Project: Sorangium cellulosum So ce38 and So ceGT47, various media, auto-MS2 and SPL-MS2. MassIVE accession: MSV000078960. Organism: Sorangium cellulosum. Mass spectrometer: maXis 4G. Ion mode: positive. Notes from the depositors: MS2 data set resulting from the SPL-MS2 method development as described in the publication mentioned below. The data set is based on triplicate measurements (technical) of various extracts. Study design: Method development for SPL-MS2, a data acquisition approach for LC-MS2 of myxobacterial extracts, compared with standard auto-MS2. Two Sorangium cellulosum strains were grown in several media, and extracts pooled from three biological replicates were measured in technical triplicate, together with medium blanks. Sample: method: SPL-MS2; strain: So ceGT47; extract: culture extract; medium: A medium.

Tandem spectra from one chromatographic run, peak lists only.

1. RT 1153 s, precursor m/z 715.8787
peak_mz=270.2803 y=4.9
peak_mz=287.2745 y=5.4
peak_mz=294.2792 y=4.8
peak_mz=304.3001 y=41.1
peak_mz=305.3025 y=7.5
peak_mz=348.3257 y=23.7
peak_mz=349.3282 y=9.5
peak_mz=556.5447 y=54.1
peak_mz=557.5479 y=24.7
peak_mz=572.5394 y=4.6
peak_mz=574.5543 y=100.0
peak_mz=575.5574 y=45.1
peak_mz=576.5593 y=9.6
peak_mz=654.5223 y=4.4
peak_mz=697.5618 y=6.3

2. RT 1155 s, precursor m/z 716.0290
peak_mz=270.2794 y=4.8
peak_mz=287.2731 y=5.6
peak_mz=304.2997 y=35.4
peak_mz=305.3037 y=8.8
peak_mz=348.3259 y=25.5
peak_mz=349.3286 y=7.3
peak_mz=556.5443 y=58.5
peak_mz=557.5477 y=28.1
peak_mz=558.5489 y=6.8
peak_mz=574.5544 y=100.0
peak_mz=575.5576 y=37.7
peak_mz=576.5612 y=11.9
peak_mz=654.5209 y=5.6
peak_mz=697.5628 y=5.2

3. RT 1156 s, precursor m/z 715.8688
peak_mz=270.2795 y=4.2
peak_mz=287.2711 y=6.0
peak_mz=304.2994 y=44.4
peak_mz=305.3015 y=8.9
peak_mz=348.3257 y=24.1
peak_mz=556.5446 y=64.6
peak_mz=557.5479 y=18.3
peak_mz=558.5495 y=4.0
peak_mz=572.5386 y=4.1
peak_mz=574.5549 y=100.0
peak_mz=575.5577 y=43.1
peak_mz=576.5623 y=9.9
peak_mz=654.5213 y=6.1
peak_mz=697.5641 y=7.8

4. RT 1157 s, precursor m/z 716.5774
peak_mz=304.2996 y=37.2
peak_mz=305.3011 y=9.4
peak_mz=348.3259 y=24.8
peak_mz=349.3289 y=8.8
peak_mz=556.5441 y=56.0
peak_mz=557.5473 y=29.2
peak_mz=558.5519 y=5.5
peak_mz=574.5541 y=100.0
peak_mz=575.5568 y=40.5
peak_mz=576.5605 y=11.5
peak_mz=577.5516 y=4.3
peak_mz=654.5208 y=5.7
peak_mz=697.5622 y=5.6
peak_mz=698.5676 y=4.8

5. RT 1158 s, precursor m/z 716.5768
peak_mz=270.2772 y=4.2
peak_mz=287.2720 y=5.3
peak_mz=304.2997 y=44.7
peak_mz=305.3030 y=10.4
peak_mz=348.3264 y=24.8
peak_mz=349.3297 y=8.1
peak_mz=556.5434 y=60.9
peak_mz=557.5467 y=33.2
peak_mz=574.5546 y=100.0
peak_mz=575.5583 y=56.0
peak_mz=576.5607 y=13.3
peak_mz=654.5210 y=6.0
peak_mz=655.5301 y=4.3
peak_mz=697.5655 y=6.9

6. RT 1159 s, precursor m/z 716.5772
peak_mz=294.2800 y=4.1
peak_mz=304.3003 y=31.3
peak_mz=305.3026 y=8.0
peak_mz=348.3261 y=24.1
peak_mz=349.3303 y=5.2
peak_mz=556.5445 y=52.6
peak_mz=557.5464 y=19.8
peak_mz=558.5519 y=5.1
peak_mz=574.5546 y=100.0
peak_mz=575.5571 y=35.8
peak_mz=576.5597 y=9.5
peak_mz=654.5204 y=5.6
peak_mz=697.5621 y=5.0

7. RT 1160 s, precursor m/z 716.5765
peak_mz=304.2993 y=39.0
peak_mz=305.3033 y=11.2
peak_mz=348.3254 y=28.4
peak_mz=349.3288 y=6.0
peak_mz=556.5435 y=69.9
peak_mz=557.5470 y=24.3
peak_mz=574.5549 y=100.0
peak_mz=575.5575 y=53.4
peak_mz=576.5623 y=10.8
peak_mz=654.5209 y=4.1
peak_mz=697.5609 y=4.1

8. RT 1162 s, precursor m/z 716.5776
peak_mz=304.2996 y=29.3
peak_mz=305.3031 y=9.1
peak_mz=348.3260 y=26.0
peak_mz=349.3284 y=9.0
peak_mz=556.5446 y=50.8
peak_mz=557.5485 y=19.0
peak_mz=558.5501 y=6.6
peak_mz=574.5540 y=100.0
peak_mz=575.5574 y=39.6
peak_mz=576.5612 y=10.2
peak_mz=654.5190 y=6.7
peak_mz=697.5642 y=8.1
peak_mz=698.5668 y=4.4

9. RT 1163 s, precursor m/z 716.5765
peak_mz=262.2523 y=4.8
peak_mz=270.2794 y=4.8
peak_mz=287.2726 y=4.3
peak_mz=304.2992 y=50.6
peak_mz=305.3036 y=13.7
peak_mz=348.3261 y=24.0
peak_mz=349.3290 y=9.0
peak_mz=556.5439 y=61.1
peak_mz=557.5473 y=30.9
peak_mz=558.5509 y=5.2
peak_mz=574.5549 y=100.0
peak_mz=575.5041 y=5.3
peak_mz=575.5586 y=52.5
peak_mz=576.5607 y=9.2
peak_mz=577.5566 y=6.2
peak_mz=654.5223 y=8.2
peak_mz=655.5236 y=5.7
peak_mz=697.5628 y=8.4
peak_mz=698.5671 y=5.3

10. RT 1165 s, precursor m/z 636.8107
peak_mz=180.0410 y=4.6
peak_mz=211.2424 y=16.4
peak_mz=241.2545 y=4.9
peak_mz=269.2841 y=100.0
peak_mz=270.2881 y=12.7
peak_mz=285.2782 y=30.0
peak_mz=286.2820 y=7.6
peak_mz=337.2718 y=18.0
peak_mz=338.2768 y=6.7
peak_mz=339.2879 y=12.8
peak_mz=365.2440 y=10.0
peak_mz=367.2540 y=4.7
peak_mz=383.2553 y=22.5
peak_mz=384.2585 y=7.4
peak_mz=495.5105 y=13.0
peak_mz=496.5120 y=5.0
peak_mz=593.4896 y=62.0
peak_mz=594.4914 y=32.3
peak_mz=595.4958 y=10.8
peak_mz=599.4991 y=7.1
peak_mz=603.5338 y=6.5
peak_mz=622.5195 y=10.2

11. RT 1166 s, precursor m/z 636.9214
peak_mz=180.0419 y=5.0
peak_mz=211.2420 y=9.4
peak_mz=227.2401 y=4.8
peak_mz=241.2502 y=7.0
peak_mz=267.2670 y=6.9
peak_mz=269.2840 y=99.1
peak_mz=270.2870 y=27.8
peak_mz=285.2792 y=33.1
peak_mz=286.2818 y=6.2
peak_mz=337.2735 y=17.2
peak_mz=338.2797 y=8.3
peak_mz=339.2872 y=11.8
peak_mz=365.2437 y=13.8
peak_mz=383.2560 y=14.4
peak_mz=384.2607 y=4.6
peak_mz=495.5108 y=7.0
peak_mz=496.5140 y=6.5
peak_mz=593.4899 y=100.0
peak_mz=594.4930 y=24.5
peak_mz=595.4965 y=7.7
peak_mz=599.5015 y=4.7
peak_mz=603.5330 y=6.5

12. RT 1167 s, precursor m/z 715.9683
peak_mz=262.2527 y=40.1
peak_mz=263.2566 y=6.8
peak_mz=280.2644 y=6.1
peak_mz=304.2999 y=40.4
peak_mz=305.3030 y=14.7
peak_mz=339.2875 y=9.0
peak_mz=348.3257 y=31.0
peak_mz=349.3283 y=7.8
peak_mz=516.4760 y=16.7
peak_mz=517.4795 y=6.2
peak_mz=534.4878 y=12.8
peak_mz=556.5438 y=58.2
peak_mz=557.5466 y=25.8
peak_mz=558.5510 y=4.9
peak_mz=574.5546 y=100.0
peak_mz=575.5008 y=12.3
peak_mz=575.5588 y=39.7
peak_mz=576.5052 y=6.8
peak_mz=576.5605 y=7.8
peak_mz=654.5179 y=8.9
peak_mz=696.5432 y=5.7
peak_mz=697.5559 y=5.5

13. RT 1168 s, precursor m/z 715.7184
peak_mz=262.2538 y=29.4
peak_mz=263.2553 y=10.0
peak_mz=287.2719 y=5.5
peak_mz=294.2788 y=6.9
peak_mz=304.2997 y=35.5
peak_mz=305.3023 y=10.5
peak_mz=339.2886 y=10.6
peak_mz=348.3260 y=27.4
peak_mz=349.3272 y=7.2
peak_mz=516.4780 y=9.7
peak_mz=534.4853 y=8.2
peak_mz=556.5440 y=62.2
peak_mz=557.5480 y=29.7
peak_mz=558.5480 y=7.1
peak_mz=574.5551 y=100.0
peak_mz=575.5020 y=9.1
peak_mz=575.5573 y=40.0
peak_mz=576.5596 y=11.6
peak_mz=636.5284 y=9.5
peak_mz=654.5240 y=6.3
peak_mz=697.5615 y=11.7
peak_mz=698.5645 y=5.2

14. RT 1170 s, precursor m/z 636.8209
peak_mz=180.0427 y=4.4
peak_mz=241.2536 y=4.5
peak_mz=269.2836 y=100.0
peak_mz=270.2871 y=20.0
peak_mz=285.2788 y=31.7
peak_mz=286.2791 y=6.2
peak_mz=313.2698 y=6.5
peak_mz=337.2739 y=26.4
peak_mz=338.2757 y=5.1
peak_mz=339.2878 y=4.3
peak_mz=365.2439 y=12.8
peak_mz=383.2556 y=25.6
peak_mz=495.5124 y=8.8
peak_mz=496.5157 y=4.6
peak_mz=507.3993 y=4.4
peak_mz=593.4890 y=79.3
peak_mz=594.4922 y=26.6
peak_mz=595.4956 y=8.3
peak_mz=600.5051 y=5.0
peak_mz=601.5038 y=4.1

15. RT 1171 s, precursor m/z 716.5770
peak_mz=262.2544 y=11.0
peak_mz=269.2841 y=5.9
peak_mz=294.2764 y=4.4
peak_mz=304.3001 y=56.7
peak_mz=305.3022 y=12.9
peak_mz=339.2866 y=9.2
peak_mz=348.3265 y=26.1
peak_mz=349.3288 y=9.4
peak_mz=554.5271 y=4.9
peak_mz=556.5435 y=76.9
peak_mz=557.5472 y=32.7
peak_mz=558.5510 y=7.0
peak_mz=572.4982 y=5.1
peak_mz=574.5544 y=100.0
peak_mz=575.5007 y=11.9
peak_mz=575.5581 y=55.1
peak_mz=576.5070 y=5.3
peak_mz=576.5609 y=13.8
peak_mz=577.5603 y=4.6
peak_mz=593.4895 y=9.6
peak_mz=654.5202 y=8.2
peak_mz=697.5605 y=9.3

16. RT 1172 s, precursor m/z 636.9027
peak_mz=211.2412 y=5.4
peak_mz=241.2534 y=4.7
peak_mz=267.2678 y=4.4
peak_mz=269.2842 y=100.0
peak_mz=270.2878 y=12.2
peak_mz=285.2791 y=31.2
peak_mz=286.2819 y=5.8
peak_mz=293.2108 y=4.5
peak_mz=313.2754 y=4.2
peak_mz=337.2731 y=21.1
peak_mz=338.2781 y=5.9
peak_mz=339.2862 y=4.8
peak_mz=365.2449 y=8.6
peak_mz=366.2478 y=4.0
peak_mz=383.2564 y=12.8
peak_mz=384.2588 y=5.6
peak_mz=495.5132 y=9.6
peak_mz=593.4883 y=52.4
peak_mz=594.4930 y=21.7
peak_mz=595.4927 y=5.0

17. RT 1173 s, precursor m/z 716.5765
peak_mz=262.2534 y=58.2
peak_mz=263.2554 y=7.9
peak_mz=269.2840 y=5.5
peak_mz=280.2644 y=9.1
peak_mz=287.2736 y=8.7
peak_mz=304.2997 y=41.2
peak_mz=305.3013 y=7.4
peak_mz=339.2901 y=8.5
peak_mz=348.3244 y=21.2
peak_mz=349.3282 y=6.1
peak_mz=516.4748 y=15.2
peak_mz=517.4797 y=12.0
peak_mz=534.4866 y=13.5
peak_mz=556.5430 y=50.4
peak_mz=557.5467 y=21.8
peak_mz=574.5543 y=100.0
peak_mz=575.4998 y=11.7
peak_mz=575.5577 y=44.8
peak_mz=576.5606 y=10.9
peak_mz=577.5649 y=5.8
peak_mz=593.4903 y=8.0
peak_mz=654.5203 y=6.6

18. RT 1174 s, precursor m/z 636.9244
peak_mz=180.0427 y=5.0
peak_mz=211.2421 y=11.9
peak_mz=241.2527 y=8.1
peak_mz=269.2842 y=100.0
peak_mz=270.2867 y=25.0
peak_mz=271.2883 y=4.9
peak_mz=285.2786 y=27.1
peak_mz=286.2816 y=8.9
peak_mz=293.2105 y=4.7
peak_mz=299.2933 y=4.5
peak_mz=337.2733 y=14.5
peak_mz=338.2758 y=5.4
peak_mz=365.2445 y=13.3
peak_mz=383.2561 y=18.4
peak_mz=384.2568 y=9.9
peak_mz=495.5104 y=12.1
peak_mz=496.5157 y=4.5
peak_mz=593.4884 y=58.9
peak_mz=594.4920 y=35.0
peak_mz=595.4960 y=6.0

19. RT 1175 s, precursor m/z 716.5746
peak_mz=262.2527 y=82.8
peak_mz=263.2563 y=15.9
peak_mz=272.2592 y=8.7
peak_mz=280.2619 y=8.1
peak_mz=304.2993 y=35.3
peak_mz=305.3018 y=7.4
peak_mz=348.3257 y=30.3
peak_mz=349.3280 y=12.2
peak_mz=504.4744 y=10.8
peak_mz=516.4768 y=19.2
peak_mz=517.4803 y=14.6
peak_mz=518.4882 y=7.7
peak_mz=534.4868 y=18.6
peak_mz=535.4897 y=13.4
peak_mz=556.5433 y=46.1
peak_mz=557.5463 y=28.0
peak_mz=574.5545 y=100.0
peak_mz=575.5574 y=49.8
peak_mz=576.5631 y=7.7
peak_mz=654.5178 y=7.4
peak_mz=696.5374 y=7.1
peak_mz=697.5607 y=9.8

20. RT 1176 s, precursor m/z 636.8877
peak_mz=173.0224 y=5.3
peak_mz=211.2413 y=9.9
peak_mz=241.2523 y=8.1
peak_mz=242.2559 y=4.8
peak_mz=269.2840 y=100.0
peak_mz=270.2871 y=24.5
peak_mz=285.2788 y=31.6
peak_mz=286.2825 y=7.8
peak_mz=293.2126 y=5.2
peak_mz=339.2877 y=4.9
peak_mz=365.2448 y=17.4
peak_mz=383.2566 y=23.8
peak_mz=384.2611 y=5.8
peak_mz=495.5098 y=11.9
peak_mz=593.4891 y=67.9
peak_mz=594.4919 y=23.7
peak_mz=595.4953 y=10.3

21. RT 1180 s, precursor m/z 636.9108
peak_mz=211.2417 y=7.4
peak_mz=241.2531 y=4.7
peak_mz=269.2837 y=100.0
peak_mz=270.2880 y=12.8
peak_mz=285.2785 y=24.8
peak_mz=286.2830 y=8.5
peak_mz=313.2727 y=6.2
peak_mz=365.2428 y=8.0
peak_mz=383.2552 y=13.4
peak_mz=384.2581 y=4.6
peak_mz=495.5143 y=4.6
peak_mz=593.4896 y=53.5
peak_mz=594.4924 y=22.9

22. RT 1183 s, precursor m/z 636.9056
peak_mz=180.0423 y=4.2
peak_mz=211.2414 y=6.1
peak_mz=241.2501 y=4.2
peak_mz=269.2838 y=100.0
peak_mz=270.2862 y=18.9
peak_mz=285.2785 y=33.3
peak_mz=286.2837 y=6.6
peak_mz=313.2731 y=5.5
peak_mz=365.2455 y=9.8
peak_mz=366.2479 y=4.2
peak_mz=383.2548 y=24.0
peak_mz=495.5144 y=8.0
peak_mz=496.5152 y=5.9
peak_mz=593.4900 y=63.1
peak_mz=594.4920 y=23.8
peak_mz=595.4949 y=4.4

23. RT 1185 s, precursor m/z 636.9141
peak_mz=211.2400 y=7.9
peak_mz=241.2516 y=6.2
peak_mz=269.2845 y=100.0
peak_mz=270.2876 y=29.5
peak_mz=275.2024 y=5.1
peak_mz=285.2793 y=37.4
peak_mz=286.2809 y=6.5
peak_mz=365.2440 y=8.7
peak_mz=366.2513 y=5.2
peak_mz=383.2536 y=30.0
peak_mz=384.2580 y=7.7
peak_mz=495.5149 y=10.6
peak_mz=496.5126 y=4.4
peak_mz=593.4899 y=58.7
peak_mz=594.4912 y=23.7
peak_mz=595.4957 y=4.1

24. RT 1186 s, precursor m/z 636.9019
peak_mz=180.0420 y=5.4
peak_mz=211.2431 y=9.8
peak_mz=241.2520 y=8.3
peak_mz=269.2840 y=100.0
peak_mz=270.2873 y=25.7
peak_mz=285.2785 y=26.7
peak_mz=286.2818 y=12.6
peak_mz=365.2437 y=4.6
peak_mz=383.2549 y=24.0
peak_mz=495.5111 y=13.3
peak_mz=593.4902 y=59.3
peak_mz=594.4922 y=22.8
peak_mz=595.4954 y=6.5

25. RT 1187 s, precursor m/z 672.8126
peak_mz=269.2845 y=6.4
peak_mz=278.2494 y=6.1
peak_mz=285.2777 y=4.6
peak_mz=313.2746 y=5.2
peak_mz=339.2902 y=5.0
peak_mz=383.2536 y=5.8
peak_mz=531.4758 y=100.0
peak_mz=532.4788 y=52.9
peak_mz=533.4833 y=11.7
peak_mz=593.4902 y=10.7
peak_mz=594.4915 y=5.4
peak_mz=636.5354 y=4.6

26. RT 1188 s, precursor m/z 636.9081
peak_mz=211.2422 y=8.3
peak_mz=241.2534 y=5.8
peak_mz=267.2693 y=4.2
peak_mz=269.2843 y=100.0
peak_mz=270.2883 y=24.3
peak_mz=285.2790 y=24.4
peak_mz=286.2816 y=6.9
peak_mz=365.2418 y=11.9
peak_mz=383.2555 y=22.0
peak_mz=384.2592 y=6.3
peak_mz=495.5135 y=15.3
peak_mz=496.5138 y=8.0
peak_mz=593.4891 y=54.2
peak_mz=594.4922 y=22.8
peak_mz=595.4966 y=9.0
peak_mz=603.5319 y=6.9

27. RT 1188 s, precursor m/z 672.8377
peak_mz=227.1285 y=5.1
peak_mz=278.2468 y=4.8
peak_mz=279.2685 y=6.0
peak_mz=313.2731 y=4.0
peak_mz=351.2544 y=4.8
peak_mz=383.2546 y=5.4
peak_mz=439.3766 y=4.1
peak_mz=511.4012 y=4.8
peak_mz=531.4760 y=100.0
peak_mz=532.4789 y=42.3
peak_mz=533.4852 y=14.3
peak_mz=593.4936 y=7.5

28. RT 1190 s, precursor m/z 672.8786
peak_mz=227.1304 y=8.2
peak_mz=251.2392 y=4.6
peak_mz=277.2195 y=5.1
peak_mz=278.2478 y=9.2
peak_mz=339.2874 y=5.5
peak_mz=341.3039 y=4.1
peak_mz=351.2507 y=4.4
peak_mz=383.2547 y=4.2
peak_mz=531.4760 y=100.0
peak_mz=532.4791 y=43.2
peak_mz=533.4842 y=9.3
peak_mz=636.5321 y=26.1
peak_mz=637.5356 y=5.7
peak_mz=653.4794 y=4.1

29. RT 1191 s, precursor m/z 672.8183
peak_mz=227.1260 y=7.6
peak_mz=278.2479 y=5.4
peak_mz=279.2690 y=7.8
peak_mz=531.4762 y=100.0
peak_mz=532.4792 y=37.1
peak_mz=533.4832 y=11.9
peak_mz=636.5336 y=9.6
peak_mz=637.5295 y=8.4

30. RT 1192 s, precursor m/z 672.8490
peak_mz=531.4763 y=100.0
peak_mz=532.4796 y=29.6
peak_mz=533.4821 y=5.7
peak_mz=636.5333 y=9.9
peak_mz=637.5344 y=4.8

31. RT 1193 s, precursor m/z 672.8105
peak_mz=306.2786 y=6.8
peak_mz=395.2531 y=5.1
peak_mz=531.4766 y=100.0
peak_mz=532.4795 y=34.5
peak_mz=533.3767 y=4.6
peak_mz=533.4852 y=15.6
peak_mz=535.5010 y=4.0
peak_mz=631.5052 y=5.4
peak_mz=636.5312 y=25.2
peak_mz=637.5387 y=12.5

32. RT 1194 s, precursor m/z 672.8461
peak_mz=227.1304 y=4.3
peak_mz=279.2670 y=4.1
peak_mz=306.2796 y=5.3
peak_mz=410.2623 y=4.5
peak_mz=531.4758 y=100.0
peak_mz=532.4800 y=39.2
peak_mz=533.4827 y=8.9
peak_mz=636.5303 y=12.2
peak_mz=637.5344 y=12.8

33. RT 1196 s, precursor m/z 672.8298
peak_mz=251.2383 y=6.7
peak_mz=278.2459 y=5.6
peak_mz=306.2806 y=4.3
peak_mz=335.2201 y=4.3
peak_mz=383.2552 y=5.2
peak_mz=395.2567 y=4.3
peak_mz=531.4764 y=100.0
peak_mz=532.4793 y=40.7
peak_mz=533.4845 y=11.3
peak_mz=636.5328 y=13.9
peak_mz=637.5349 y=7.3
peak_mz=670.4622 y=5.2

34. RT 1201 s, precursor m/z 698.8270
peak_mz=277.2534 y=5.1
peak_mz=279.2687 y=9.4
peak_mz=304.2618 y=5.9
peak_mz=395.2581 y=6.9
peak_mz=438.2984 y=7.0
peak_mz=538.4926 y=8.3
peak_mz=556.5058 y=14.1
peak_mz=557.4911 y=100.0
peak_mz=558.4968 y=45.3
peak_mz=559.5029 y=10.2
peak_mz=560.5395 y=13.9
peak_mz=561.5230 y=7.0
peak_mz=622.5193 y=5.1
peak_mz=636.5307 y=17.8
peak_mz=637.5325 y=16.8
peak_mz=672.4996 y=7.6

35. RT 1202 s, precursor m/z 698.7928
peak_mz=279.2671 y=9.7
peak_mz=304.2641 y=5.0
peak_mz=305.2635 y=4.5
peak_mz=306.2838 y=4.4
peak_mz=556.5070 y=9.8
peak_mz=557.4924 y=100.0
peak_mz=558.4953 y=41.5
peak_mz=559.5005 y=21.2
peak_mz=560.5363 y=8.0
peak_mz=561.5205 y=4.9
peak_mz=636.5340 y=14.5
peak_mz=637.5369 y=6.4

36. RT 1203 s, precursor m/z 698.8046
peak_mz=261.2589 y=5.8
peak_mz=279.2702 y=6.1
peak_mz=304.2612 y=6.9
peak_mz=395.2534 y=6.8
peak_mz=539.5027 y=5.0
peak_mz=556.5095 y=6.0
peak_mz=557.4928 y=100.0
peak_mz=558.4957 y=48.9
peak_mz=559.5028 y=15.4
peak_mz=560.5106 y=5.6
peak_mz=561.5267 y=6.0
peak_mz=636.5307 y=29.0
peak_mz=637.5367 y=11.1
peak_mz=672.4956 y=5.2

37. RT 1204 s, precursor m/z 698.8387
peak_mz=304.2609 y=4.8
peak_mz=305.2667 y=4.7
peak_mz=556.5062 y=11.2
peak_mz=557.4922 y=100.0
peak_mz=558.4953 y=44.4
peak_mz=559.5042 y=11.2
peak_mz=560.5347 y=5.0
peak_mz=636.5325 y=6.8
peak_mz=637.5339 y=12.9

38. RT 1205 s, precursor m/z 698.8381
peak_mz=279.2681 y=7.0
peak_mz=302.2869 y=4.6
peak_mz=304.2656 y=9.3
peak_mz=304.2992 y=6.8
peak_mz=538.4957 y=5.8
peak_mz=557.4930 y=100.0
peak_mz=558.4937 y=34.8
peak_mz=559.5031 y=12.9
peak_mz=561.5210 y=6.8
peak_mz=622.5165 y=5.3
peak_mz=636.5316 y=13.2
peak_mz=637.5300 y=4.7

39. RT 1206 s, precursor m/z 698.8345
peak_mz=261.2606 y=6.2
peak_mz=279.2672 y=6.7
peak_mz=285.2581 y=7.4
peak_mz=304.2614 y=8.7
peak_mz=306.2788 y=7.4
peak_mz=542.5256 y=5.9
peak_mz=556.5049 y=11.4
peak_mz=557.4921 y=100.0
peak_mz=558.4956 y=65.0
peak_mz=559.5023 y=14.1
peak_mz=560.5031 y=5.3
peak_mz=560.5382 y=7.0
peak_mz=561.5209 y=6.6
peak_mz=636.5281 y=19.1
peak_mz=637.5364 y=6.9
peak_mz=685.9406 y=7.1

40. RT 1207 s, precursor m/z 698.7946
peak_mz=267.2675 y=4.9
peak_mz=279.2680 y=5.4
peak_mz=304.2625 y=7.5
peak_mz=556.5063 y=12.3
peak_mz=557.4924 y=100.0
peak_mz=558.4946 y=41.7
peak_mz=559.5035 y=13.2
peak_mz=560.5061 y=8.3
peak_mz=561.5288 y=6.8
peak_mz=636.5314 y=11.2
peak_mz=637.5352 y=13.2

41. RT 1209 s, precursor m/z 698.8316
peak_mz=267.2685 y=5.9
peak_mz=304.3006 y=5.8
peak_mz=413.3311 y=9.2
peak_mz=542.5281 y=10.9
peak_mz=547.3961 y=5.7
peak_mz=556.5062 y=7.1
peak_mz=557.4905 y=100.0
peak_mz=558.4949 y=38.8
peak_mz=559.5009 y=14.8
peak_mz=636.5313 y=22.9
peak_mz=637.5328 y=10.4
peak_mz=650.5347 y=5.4
peak_mz=654.9308 y=8.1
peak_mz=655.4919 y=5.4

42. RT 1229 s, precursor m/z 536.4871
peak_mz=221.0844 y=9.0
peak_mz=223.0639 y=7.9
peak_mz=239.0947 y=6.1
peak_mz=281.0509 y=100.0
peak_mz=282.0514 y=30.5
peak_mz=283.0486 y=7.7
peak_mz=299.0620 y=18.8
peak_mz=326.9656 y=21.1
peak_mz=327.9644 y=6.9
peak_mz=328.9654 y=5.5
peak_mz=341.0169 y=18.5
peak_mz=342.0211 y=8.8
peak_mz=344.9760 y=4.6
peak_mz=345.9789 y=5.7
peak_mz=359.0279 y=8.5
peak_mz=415.0344 y=30.2
peak_mz=416.0343 y=17.5
peak_mz=417.0349 y=7.9
peak_mz=503.1042 y=4.7
peak_mz=505.1113 y=5.3
peak_mz=533.4523 y=30.9
peak_mz=534.4587 y=25.2

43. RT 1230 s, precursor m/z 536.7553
peak_mz=221.0844 y=8.1
peak_mz=223.0637 y=5.8
peak_mz=265.0190 y=4.1
peak_mz=281.0510 y=100.0
peak_mz=282.0515 y=23.5
peak_mz=283.0480 y=6.9
peak_mz=299.0612 y=20.2
peak_mz=300.0621 y=5.9
peak_mz=326.9661 y=19.8
peak_mz=327.9649 y=5.7
peak_mz=328.9637 y=5.6
peak_mz=341.0171 y=10.5
peak_mz=342.0200 y=6.2
peak_mz=343.0165 y=4.7
peak_mz=355.0726 y=4.8
peak_mz=359.0279 y=5.8
peak_mz=415.0357 y=22.4
peak_mz=416.0352 y=11.2
peak_mz=417.0364 y=4.9
peak_mz=503.1032 y=4.0
peak_mz=533.4530 y=8.5
peak_mz=534.4576 y=9.4

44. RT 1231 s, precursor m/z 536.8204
peak_mz=207.0336 y=5.6
peak_mz=221.0847 y=9.3
peak_mz=223.0647 y=7.9
peak_mz=281.0508 y=100.0
peak_mz=282.0513 y=22.9
peak_mz=283.0489 y=13.4
peak_mz=297.0834 y=4.5
peak_mz=299.0620 y=16.3
peak_mz=300.0630 y=5.3
peak_mz=301.0581 y=4.6
peak_mz=326.9649 y=22.7
peak_mz=327.9638 y=9.1
peak_mz=328.9632 y=5.0
peak_mz=341.0177 y=12.2
peak_mz=342.0190 y=5.9
peak_mz=343.0160 y=5.9
peak_mz=344.9768 y=4.6
peak_mz=415.0368 y=36.0
peak_mz=416.0363 y=11.2
peak_mz=417.0356 y=10.6
peak_mz=503.1030 y=4.5
